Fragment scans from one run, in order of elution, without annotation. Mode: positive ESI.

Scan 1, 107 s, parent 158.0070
	110.0619=291
	115.9666=158
	116.9320=215
	120.9376=316
	124.9740=999
	124.9896=234
	134.9394=171
	134.9902=247
	135.9423=240
	138.9547=266
	152.9470=221
	156.0740=95

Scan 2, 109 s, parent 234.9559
	134.9372=537
	136.9211=198
	138.9712=415
	142.9313=405
	143.9492=471
	148.9759=443
	156.9765=519
	169.9246=424
	173.0732=462
	185.9156=405
	194.9733=66
	196.0754=462
	198.9301=999
	201.9235=264
	214.9501=443
	216.9435=405
	221.0978=386
	234.9566=679

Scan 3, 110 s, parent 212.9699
	104.9609=458
	110.9742=458
	121.9620=531
	122.9730=364
	124.9474=552
	134.0462=333
	134.9441=177
	136.9305=385
	138.9635=999
	148.9637=531
	148.9856=458
	152.9496=354
	156.9830=520
	158.9743=364
	163.9614=437
	171.1150=406
	184.9670=489
	188.9373=375
	194.9789=364

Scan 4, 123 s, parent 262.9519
	121.9553=283
	136.9232=398
	147.9572=239
	154.9819=345
	155.9298=362
	160.9173=300
	167.9713=336
	170.0906=362
	180.9128=133
	190.9615=265
	195.9024=239
	198.9315=999
	201.9205=389
	201.9912=71
	206.8571=336
	209.9227=230
	216.9380=486
	219.9449=416
	234.9621=486
	244.9393=539

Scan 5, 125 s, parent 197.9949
	116.9287=254
	120.9222=230
	120.9513=400
	121.0513=108
	122.9507=307
	125.0050=230
	133.0983=323
	134.9436=400
	138.9474=346
	138.9733=353
	139.1000=169
	139.9463=223
	140.9606=361
	150.9669=277
	156.9612=999
	156.9827=415
	157.9618=292
	158.9703=307
	174.9751=292
	175.0948=146
	175.9703=369
	176.9809=277

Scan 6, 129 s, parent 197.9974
	94.9491=290
	100.9522=316
	106.9664=222
	116.9287=333
	120.9530=376
	135.0433=333
	136.9768=333
	138.9535=658
	139.9590=435
	140.9630=273
	146.9734=265
	156.9625=580
	157.9593=418
	168.9606=461
	168.9787=205
	172.9944=248
	174.9736=999
	176.9751=324
	177.9640=393
	178.9271=393
	183.0822=230
	192.9827=282

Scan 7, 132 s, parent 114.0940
	110.9740=554
	114.0911=999

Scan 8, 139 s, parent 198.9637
	106.9850=91
	116.9734=597
	120.9376=311
	120.9529=156
	124.9628=260
	134.9431=363
	137.9757=136
	138.9526=999
	139.9487=260
	140.9522=221
	144.9657=292
	156.9641=603
	157.0801=78
	157.9569=201
	158.9917=234
	164.9618=188
	167.0826=208
	174.9778=480
	175.9652=298
	176.9804=201
	188.9700=292
	197.0686=65

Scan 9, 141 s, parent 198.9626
	105.0037=342
	116.9375=542
	116.9805=571
	117.1226=143
	120.9508=295
	121.9466=323
	122.9443=247
	134.9408=485
	138.9515=999
	139.9559=533
	140.9548=380
	141.9645=571
	156.9603=714
	174.9706=666
	175.0767=133
	175.9720=818
	176.9144=428
	178.9293=209
	194.9788=390

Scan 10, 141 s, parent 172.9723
	90.9505=505
	98.9586=430
	107.0222=440
	115.0021=526
	115.9731=333
	116.9332=419
	117.9836=537
	122.9531=387
	126.0376=301
	133.9771=580
	134.9417=354
	135.9424=290
	138.9612=494
	145.9764=612
	150.0661=451
	152.9536=913
	153.0209=473
	156.9611=999
	157.9620=548
	166.9541=451

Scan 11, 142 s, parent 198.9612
	107.8721=315
	109.0017=361
	112.9305=369
	116.9504=338
	122.9502=507
	136.9840=407
	138.9453=584
	138.9624=999
	139.0439=177
	139.9489=423
	141.0152=315
	156.9622=960
	156.9821=346
	158.0045=230
	158.9667=284
	174.9752=730
	175.9724=630
	176.9779=238
	179.0625=246
	180.9424=246
	192.9830=284
	196.9402=292

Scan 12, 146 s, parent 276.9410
	150.0904=428
	152.9543=439
	170.9638=472
	174.9344=549
	174.9712=461
	180.9476=505
	182.9799=505
	183.9153=560
	194.8981=406
	195.9080=472
	200.9713=450
	203.9306=615
	220.9082=494
	224.0461=439
	234.9505=999
	236.9198=406
	236.9504=428
	237.8984=461
	244.9050=538
	252.9720=571
	256.2717=670
	274.1708=406

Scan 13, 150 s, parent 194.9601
	107.0489=500
	134.9413=455
	136.9233=278
	136.9745=522
	138.9510=433
	139.9111=488
	140.9583=289
	145.9811=533
	156.9610=999
	160.8920=266
	169.7896=200
	174.9791=488
	176.9725=344

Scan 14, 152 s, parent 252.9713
	135.0759=285
	137.0982=330
	148.1172=338
	158.0246=360
	162.9080=383
	165.9604=300
	185.8993=458
	192.9471=383
	194.9526=293
	195.9138=323
	196.1227=413
	198.9313=668
	208.9753=300
	216.9418=999
	218.8956=413
	218.9319=346
	220.1105=308
	222.9246=308
	232.9238=383
	234.9415=579
	247.9640=300
	252.9714=398

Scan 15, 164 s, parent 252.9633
	136.9023=224
	140.0736=285
	165.9653=236
	178.9052=200
	180.9207=291
	182.9126=206
	184.9721=291
	186.9262=345
	189.0793=200
	192.0769=242
	196.9232=236
	198.9301=279
	199.9217=224
	200.9304=236
	200.9543=321
	208.9301=285
	216.9381=999
	218.9424=236
	232.9660=297
	234.9554=381
	235.9465=448
	236.9503=297

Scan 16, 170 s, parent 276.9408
	134.9393=213
	152.9493=333
	186.1053=282
	195.0703=205
	198.9275=999
	217.0236=77
	217.8306=162
	234.9430=401
	235.8700=393
	235.9515=282
	236.1085=401
	236.8798=376
	236.9503=145
	247.9072=444
	266.9456=85

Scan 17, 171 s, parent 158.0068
	97.9557=569
	106.9625=999
	115.9745=500
	117.9296=470
	117.9642=430
	124.9751=619
	134.9429=420

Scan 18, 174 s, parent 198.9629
	108.9933=366
	114.9571=425
	116.9288=233
	116.9783=508
	120.8479=333
	122.9475=350
	127.0068=316
	133.0065=308
	135.0526=258
	135.9376=208
	138.8913=350
	138.9515=358
	152.9986=341
	156.9622=999
	157.9644=283
	158.0069=291
	158.9791=383
	174.9711=699
	175.0081=216
	176.9781=566
	180.9475=291
	192.9883=275

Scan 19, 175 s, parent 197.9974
	95.0849=274
	101.9587=258
	120.9530=234
	138.9484=290
	138.9828=306
	140.9629=322
	150.9622=346
	152.9470=338
	154.9869=298
	156.9688=999
	157.9870=322
	159.0068=298
	160.8997=306
	162.9435=274
	171.1018=354
	174.9732=628
	175.1556=113
	176.9725=274

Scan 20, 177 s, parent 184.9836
	97.9553=414
	98.9592=495
	98.9763=297
	100.9563=369
	101.9506=486
	103.9295=333
	104.9588=450
	105.9541=306
	109.0660=396
	116.9417=315
	116.9697=693
	118.9665=324
	120.9507=360
	122.9685=378
	124.9772=999
	125.9727=378
	128.9658=351
	133.9796=423
	136.9513=450
	140.9442=315
	154.9571=297
	157.9794=540

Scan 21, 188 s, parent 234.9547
	100.9522=300
	115.0339=588
	122.9683=533
	124.0076=466
	133.0156=477
	136.9209=411
	154.9371=344
	154.9867=477
	158.0718=344
	170.0099=455
	172.9445=377
	174.9842=422
	178.9237=255
	179.9315=488
	180.9179=289
	183.9098=311
	194.9507=366
	195.9134=377
	197.0488=422
	204.9349=466
	216.9502=999

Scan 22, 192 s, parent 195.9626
	98.9348=175
	105.9480=175
	128.9617=203
	134.9449=265
	135.0643=299
	136.9258=215
	138.9537=722
	148.9613=248
	156.9627=999
	166.9567=231
	168.9841=169
	171.0134=243
	174.9744=243
	176.9779=248
	187.7982=96
	192.9830=107

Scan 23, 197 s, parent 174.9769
	92.9026=270
	97.9572=321
	100.9523=277
	106.9912=306
	110.1077=321
	116.9481=321
	116.9782=277
	120.9398=379
	121.9553=255
	122.9486=168
	132.0671=241
	136.1767=379
	138.9516=999
	139.8758=292
	140.9637=241
	147.9789=394
	151.9884=372
	155.9496=408
	156.9611=627
	158.9264=241
	160.0650=263
	163.9026=190

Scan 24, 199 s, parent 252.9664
	107.0901=195
	116.9353=167
	121.0997=163
	131.0696=155
	138.9711=175
	140.9183=131
	145.9523=191
	165.8988=147
	165.9757=127
	168.8263=159
	169.0074=171
	182.9316=223
	186.9400=215
	193.0493=143
	198.9251=326
	199.9299=191
	200.9263=183
	212.0274=159
	216.9449=299
	234.9533=999
	236.9567=139
	250.8683=191

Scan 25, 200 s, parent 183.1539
	59.0048=347
	98.9633=388
	101.9527=388
	104.9547=223
	106.9645=413
	108.0851=314
	115.9688=405
	116.9719=206
	117.9317=305
	124.9728=421
	126.9649=999
	127.9642=388
	133.9747=272
	136.9746=363
	143.9873=471
	148.9588=231
	156.9630=314
	165.0999=388
	167.9198=405
	174.9687=371
	174.9897=289
	175.9203=322

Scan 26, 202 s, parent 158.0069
	97.9574=483
	112.9708=472
	115.9697=988
	116.9321=362
	116.9828=384
	120.9422=483
	120.9575=439
	124.9697=395
	125.9707=472
	128.0157=274
	133.9778=999
	135.9425=538
	138.9612=582
	142.9836=461
	144.0114=154
	144.9827=714
	153.1245=143

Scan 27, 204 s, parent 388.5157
	129.0992=414
	135.0504=369
	141.1003=369
	149.0243=999
	193.0134=351
	213.0865=450
	214.9208=432
	216.1129=351
	223.1385=360
	290.1194=423
	295.1891=342
	295.8631=297
	300.1130=369
	314.1301=306
	317.1711=342
	330.1792=315
	332.3672=540
	346.0576=432
	350.8555=459
	352.8700=333
	363.8259=405
	364.2322=360

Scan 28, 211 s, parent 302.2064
	127.0855=677
	127.1214=822
	129.0993=548
	140.9514=660
	150.0930=644
	153.0874=660
	157.1002=644
	164.0404=580
	178.0386=822
	188.9537=532
	193.0715=548
	199.1080=548
	205.9966=758
	211.1561=660
	219.0193=644
	231.9316=693
	242.2061=628
	243.8660=725
	243.9251=999
	245.9154=660
	269.2272=709
	296.1577=774

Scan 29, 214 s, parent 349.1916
	129.1037=891
	136.0747=695
	153.0874=565
	172.9762=804
	182.9881=695
	194.1126=847
	204.8936=999
	221.9005=608
	232.9176=717
	237.1558=804
	244.1364=760
	245.8623=847
	247.1310=912
	253.0513=891
	287.8997=826
	304.9351=891
	329.1709=630

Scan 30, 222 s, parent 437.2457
	95.0500=702
	102.0532=655
	104.1062=702
	110.0723=687
	120.0855=671
	164.9874=671
	177.0493=655
	179.9611=796
	183.1685=655
	186.0838=718
	197.1301=640
	204.1069=843
	222.1228=749
	226.1513=702
	262.8192=671
	275.1043=999
	300.1302=733
	326.9178=749
	334.3839=843
	347.3286=671
	351.8537=655
	435.2558=687

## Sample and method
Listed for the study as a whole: Acropora, Porites
Acquired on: maXis
Extract: 70% methanol
Transect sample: D
Material: coral or algae tissue disc
Setting: Flint island
Method: maXis qTOF positive mode
Title: Southern Line Islands Coral Interactions metabolome
